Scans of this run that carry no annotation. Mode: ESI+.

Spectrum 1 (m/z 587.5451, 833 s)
#M/Z	Rel. Int.
587.547	100
576.440	62
577.445	15
217.145	9
567.550	8
585.495	7
548.425	7
533.458	6
135.116	5
306.285	5
348.247	5
225.085	5
413.368	5
216.926	4
351.977	4
582.166	4
576.598	4
349.253	4
576.306	4
80.947	4
146.063	4
249.016	3
476.304	3
268.089	3
531.322	3
202.119	3
226.950	3
250.117	3
401.341	3
566.570	3
185.888	3
222.094	3
265.085	3
313.274	3
321.283	3
334.239	3

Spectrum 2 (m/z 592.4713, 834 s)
#M/Z	Rel. Int.
592.473	100
590.475	58
576.444	35
577.443	14
202.123	9
578.449	4
174.093	3
532.412	3
589.547	3
551.431	2
589.390	2
188.106	2
589.461	2
549.421	2
548.416	2
563.444	2
164.923	2
335.239	2
589.503	2
564.441	2
512.295	2
536.405	1
575.582	1
151.076	1
565.430	1
590.374	1
143.170	1
311.156	1
213.124	1
253.106	1
326.285	1

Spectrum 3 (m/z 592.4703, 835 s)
#M/Z	Rel. Int.
592.470	100
590.475	50
576.440	35
577.445	18
589.453	8
202.122	6
549.410	5
589.548	4
548.407	4
164.920	3
217.147	3
308.137	2
142.939	2
590.386	2
590.581	2
285.821	2
589.391	2
511.292	2
187.097	2
254.083	2
532.421	2
282.118	2
533.431	2
534.397	2
172.076	2
563.430	2
578.427	1
226.947	1
256.095	1
509.390	1
101.072	1
507.386	1
106.963	1
278.117	1
576.211	1
551.436	1

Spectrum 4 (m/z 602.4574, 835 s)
#M/Z	Rel. Int.
602.455	100
321.138	19
164.923	18
600.543	10
516.353	10
587.455	8
322.140	7
531.373	7
599.468	7
338.183	7
324.158	6
334.148	6
544.383	6
310.111	5
189.095	5
294.145	5
293.166	5
460.284	5
174.067	5
573.404	5
293.141	5
135.117	4
200.958	4
263.130	4
311.143	4
229.006	4
403.187	4
453.395	4
589.353	4
599.526	4
294.098	4
295.119	4
308.123	4
193.110	4
294.937	4
322.117	4

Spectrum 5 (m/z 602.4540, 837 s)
#M/Z	Rel. Int.
602.456	100
293.140	15
348.151	8
322.141	7
446.274	7
545.380	7
503.337	5
588.447	5
164.918	4
391.217	4
573.416	4
599.501	4
474.308	4
460.282	4
600.523	3
558.421	3
292.135	3
321.136	3
116.854	3
593.506	3
281.139	3
599.539	3
158.962	3
276.129	3
279.165	3
294.135	3
325.166	3
361.068	3
432.259	3
461.296	3
517.346	3
404.217	3
588.335	3
310.140	3
334.141	3
571.498	3

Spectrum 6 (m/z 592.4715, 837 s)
#M/Z	Rel. Int.
592.472	100
590.473	37
576.444	34
577.444	20
202.124	10
174.091	6
511.281	5
548.410	4
564.441	3
142.939	3
188.107	3
589.424	3
216.143	2
324.157	2
107.082	2
588.097	2
203.121	2
241.076	2
446.731	2
488.712	2
251.102	2
589.554	2
589.523	2
423.416	2
532.397	2
578.451	2
172.079	2
534.411	2
415.404	2
123.045	2
297.171	2
565.447	2
225.878	2
253.110	2
504.396	2
590.572	2

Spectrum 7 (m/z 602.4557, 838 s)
#M/Z	Rel. Int.
602.457	100
321.132	16
322.141	13
517.368	9
599.499	8
164.920	7
586.424	7
516.362	6
348.161	6
278.117	6
530.361	5
588.425	5
307.142	5
290.159	4
237.146	4
266.148	4
304.136	4
600.529	4
187.098	4
358.170	4
433.258	4
248.141	4
324.121	4
338.179	4
432.253	4
599.304	4
582.395	3
309.139	3
376.179	3
403.144	3
534.479	3
599.542	3
362.176	3
587.323	3
383.438	3
545.325	3

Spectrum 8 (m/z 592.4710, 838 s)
#M/Z	Rel. Int.
592.471	100
590.470	43
576.439	40
577.447	15
164.924	6
564.452	4
589.495	4
217.147	3
188.105	3
216.134	3
229.764	3
523.298	2
548.417	2
590.369	2
366.081	2
490.041	2
296.130	2
458.844	2
175.101	2
563.431	2
172.076	2
186.918	2
263.234	2
590.414	2
253.072	2
190.965	2
398.825	2
562.415	2
275.116	2
295.114	2
334.226	2
574.987	2
576.521	2
202.126	1
219.201	1
235.131	1

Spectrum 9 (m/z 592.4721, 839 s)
#M/Z	Rel. Int.
592.473	100
590.470	26
576.443	22
577.445	13
548.403	6
589.510	6
202.124	5
217.147	5
578.467	5
142.942	4
589.556	3
588.553	3
574.466	3
322.138	3
535.492	3
367.225	3
511.289	3
532.406	3
589.444	3
549.405	3
188.115	2
279.154	2
589.718	2
121.099	2
265.259	2
164.918	2
311.270	2
590.963	2
285.811	2
387.994	2
589.004	2
173.080	2
237.093	2
363.330	2
270.194	2
420.252	2

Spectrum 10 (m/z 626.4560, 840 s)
#M/Z	Rel. Int.
626.454	100
610.428	7
306.143	7
202.117	6
611.478	6
90.980	5
366.199	5
277.111	5
323.138	5
322.170	5
290.138	5
305.092	5
359.189	4
372.102	4
542.968	4
95.086	4
311.036	4
349.181	4
375.214	4
581.409	4
623.179	4
351.192	4
522.553	4
256.163	4
590.467	4
612.433	4
272.739	4
152.079	4
321.092	4
338.176	4
476.322	4
489.786	4
347.250	3
606.270	3
623.438	3
216.144	3

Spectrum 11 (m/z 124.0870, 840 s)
#M/Z	Rel. Int.
124.087	100
83.063	3

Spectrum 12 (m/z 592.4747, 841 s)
#M/Z	Rel. Int.
592.470	100
576.438	50
590.474	33
577.448	32
202.124	14
589.562	12
188.108	10
164.919	9
589.519	9
548.409	8
549.404	7
589.427	7
576.396	6
578.459	6
392.228	5
159.118	5
314.223	5
226.131	5
184.890	5
175.097	5
577.809	5
256.156	4
340.667	4
210.920	4
252.278	4
322.142	4
295.117	4
246.111	4
81.069	4
217.140	4
309.322	4
590.315	4
238.180	3
323.145	3
334.239	3
492.341	3

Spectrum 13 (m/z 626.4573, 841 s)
#M/Z	Rel. Int.
626.455	100
560.508	16
366.211	11
378.200	9
323.152	8
406.233	8
624.510	8
390.888	7
541.324	6
484.255	6
406.318	6
563.458	6
349.259	5
623.686	5
286.144	5
375.240	5
610.406	5
624.405	5
613.511	5
279.232	5
540.316	5
144.931	4
358.893	4
373.202	4
623.524	4
321.145	4
522.096	4
164.919	4
305.155	4
359.026	4
489.001	4
489.333	4
252.104	4
338.180	4
474.306	4
576.443	4

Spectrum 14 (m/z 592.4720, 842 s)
#M/Z	Rel. Int.
592.471	100
576.441	32
590.480	32
577.441	19
202.123	11
164.917	10
549.417	8
589.519	8
142.940	7
118.085	7
188.107	6
548.401	6
576.378	6
590.534	6
589.468	6
532.434	6
146.096	6
217.143	6
571.491	6
512.261	5
339.333	5
204.131	5
310.306	5
205.164	4
191.120	4
588.849	4
589.568	4
431.380	4
457.218	4
568.625	4
475.300	4
574.389	4
134.099	4
562.408	4
190.903	3
147.107	3

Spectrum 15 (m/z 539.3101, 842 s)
#M/Z	Rel. Int.
142.937	100
144.935	20
160.954	12
537.280	11
519.850	10
379.291	9
309.105	8
372.095	8
502.443	8
221.764	8
272.065	8
405.850	8
280.264	7
520.131	7
252.273	7
536.559	7
169.988	7
470.366	7
256.258	6
536.275	6
226.947	6
537.511	5
299.253	5
313.261	5
496.389	5
520.516	5
403.064	4
451.730	4
491.816	4
521.501	4
285.301	4
536.452	4
537.612	4
397.380	3
536.327	3

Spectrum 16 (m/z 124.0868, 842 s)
#M/Z	Rel. Int.
124.087	100
83.058	6

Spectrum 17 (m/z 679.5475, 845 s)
#M/Z	Rel. Int.
679.551	100
537.487	10
677.457	6
164.920	5
498.320	5
295.282	4
676.554	4
215.927	4
117.960	4
398.247	4
538.493	4
287.025	3
144.943	3
204.087	3
148.985	3
176.787	3
417.373	3
617.376	3
339.259	3
609.297	3
232.916	3
447.283	3
604.571	3
233.134	3
638.286	3
676.450	3
90.973	3
525.345	3
263.147	3
488.301	3
677.535	2
116.962	2
340.258	2
484.279	2
677.319	2
442.316	2

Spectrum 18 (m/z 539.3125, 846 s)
#M/Z	Rel. Int.
142.940	100
160.949	20
537.345	15
539.313	14
384.208	11
496.444	11
143.941	10
461.276	9
160.037	9
218.919	8
300.314	8
504.518	8
521.537	8
158.941	8
200.978	8
520.488	8
522.524	8
299.974	7
536.356	7
135.115	7
144.945	7
500.281	7
520.516	7
258.015	6
265.270	6
280.266	6
337.177	6
522.467	6
490.813	6
491.758	6
536.631	6
266.286	5
536.309	5
496.380	4
537.297	4
338.807	4

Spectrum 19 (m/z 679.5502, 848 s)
#M/Z	Rel. Int.
679.549	100
677.448	7
677.250	5
676.989	4
677.579	4
537.483	4
677.185	4
234.910	3
227.141	3
332.243	3
677.998	3
676.459	3
256.968	2
282.870	2
346.347	2
597.348	2
240.041	2
261.214	2
400.276	2
676.547	2
410.854	2
676.601	2
326.863	2
455.198	2
419.256	2
521.848	2
473.179	2
661.399	2
677.617	2
578.591	2
546.175	2
655.972	2

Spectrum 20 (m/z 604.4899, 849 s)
#M/Z	Rel. Int.
604.491	100
164.922	38
602.453	15
601.534	9
483.330	8
348.247	7
554.836	6
239.132	5
366.277	5
577.027	5
142.933	4
586.454	4
591.458	4
503.328	4
393.230	4
350.211	3
351.226	3
226.955	3
424.763	3
601.796	3
380.903	3
433.232	3
401.193	3
574.139	3
599.499	3
601.424	3
602.108	3
269.079	2
536.672	2
557.576	2
349.265	2
589.810	2
589.964	2
544.504	2
109.037	2

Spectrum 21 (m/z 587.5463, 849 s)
#M/Z	Rel. Int.
587.546	100
264.273	14
566.563	10
584.552	10
567.560	10
576.444	10
445.418	8
568.543	7
585.554	7
101.070	7
133.082	6
488.269	6
308.908	6
448.973	6
216.922	6
319.200	5
265.266	5
571.490	5
309.125	5
508.268	5
577.439	5
582.642	4
200.101	4
584.382	4
282.270	4
548.401	4
567.517	4
572.535	4
585.472	4
235.232	4
304.144	4
316.920	4
284.815	3
421.113	2

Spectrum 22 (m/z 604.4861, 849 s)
#M/Z	Rel. Int.
604.492	100
164.916	14
602.454	13
142.937	11
210.928	5
601.477	5
346.126	4
298.017	4
202.117	4
215.135	4
80.951	4
313.222	4
578.309	4
601.560	4
601.589	4
602.544	3
162.996	3
250.128	3
544.498	3
161.132	3
201.160	3
322.131	3
406.661	3
559.382	3
567.359	3
254.955	3
411.347	3
518.296	3
570.386	3
269.071	3
495.390	3
483.545	2
292.092	2
539.330	2
347.208	2
590.427	2

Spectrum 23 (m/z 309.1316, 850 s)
#M/Z	Rel. Int.
309.128	100
239.127	16
102.126	13
158.965	13
307.120	10
307.307	10
82.945	9
160.974	9
241.138	8
248.117	8
240.896	7
288.095	7
175.031	5

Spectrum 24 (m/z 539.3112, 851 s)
#M/Z	Rel. Int.
142.939	100
539.313	52
284.301	12
537.385	12
144.929	8
375.947	8
469.107	8
184.897	7
313.270	7
165.051	7
256.260	7
181.090	6
536.296	6
282.281	6
522.521	6
493.260	6
337.803	5
490.801	5
536.329	5
537.319	5
299.261	5
536.590	5
537.538	5

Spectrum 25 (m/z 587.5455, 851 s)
#M/Z	Rel. Int.
587.545	100
566.547	10
584.543	9
90.976	7
585.460	6
111.118	5
567.577	5
576.439	5
284.292	4
308.142	4
277.289	4
454.724	4
300.293	4
403.999	4
132.985	4
516.965	4
490.444	3
582.060	3
582.211	3
584.880	3
585.525	3
177.039	3
282.287	3
308.267	3
567.496	3
571.502	3
396.950	3
548.518	3
585.570	3
366.205	3
552.047	3
569.320	3
579.463	3
585.317	3
252.267	3
577.437	3

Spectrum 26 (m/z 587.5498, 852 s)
#M/Z	Rel. Int.
587.547	100
585.560	17
567.559	10
577.449	8
530.456	7
394.232	7
541.249	6
177.017	6
374.987	6
584.931	6
327.236	6
566.505	5
216.923	5
383.999	5
566.543	5
584.436	5
584.558	5
184.987	5
264.266	5
523.006	5
545.383	5
99.116	4
265.273	4
318.315	4
351.002	4
585.294	4
217.147	4
270.278	4
282.273	4
297.085	4
542.932	4
568.477	4
517.806	4
558.422	4
576.449	4
280.898	4

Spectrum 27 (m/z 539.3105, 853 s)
#M/Z	Rel. Int.
142.938	100
539.311	18
537.586	12
522.546	11
160.949	10
537.332	10
282.293	9
154.978	7
218.126	7
536.649	7
162.999	7
402.953	6
254.290	5
466.231	5
474.979	4
435.211	4
301.299	4
420.004	3
232.895	3
536.325	3

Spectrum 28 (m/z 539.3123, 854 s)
#M/Z	Rel. Int.
142.939	100
539.308	65
536.562	27
160.947	19
302.312	19
536.604	13
537.319	11
537.361	11
143.939	10
144.930	9
262.906	9
300.261	8
537.511	8
470.939	7
477.311	7
363.793	7
300.994	6
472.148	6
537.493	5
424.825	5

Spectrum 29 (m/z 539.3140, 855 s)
#M/Z	Rel. Int.
142.939	100
539.310	19
160.948	12
226.958	9
267.057	9
537.303	8
158.919	7
537.261	7
171.996	6
407.354	6
142.916	6
399.804	6
119.087	5
133.090	5
224.054	4
432.086	4
537.361	4
343.224	4
190.019	4
374.267	4
189.153	4
522.514	4
173.086	3
455.200	3
501.985	3
266.990	3
520.518	2

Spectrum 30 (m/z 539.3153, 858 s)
#M/Z	Rel. Int.
142.938	100
537.560	28
282.280	26
539.321	25
537.331	14
243.009	14
536.622	12
124.084	10
281.295	10
537.376	10
271.139	9
260.237	9
400.912	9
537.243	9
158.968	8
160.949	8
453.954	8
223.938	8
227.060	8
384.262	7
496.984	7
363.780	7
536.553	7
537.424	7
536.311	6
537.469	6
530.964	5
494.976	5

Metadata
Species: Mus musculus
Acquired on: maXis
Preparation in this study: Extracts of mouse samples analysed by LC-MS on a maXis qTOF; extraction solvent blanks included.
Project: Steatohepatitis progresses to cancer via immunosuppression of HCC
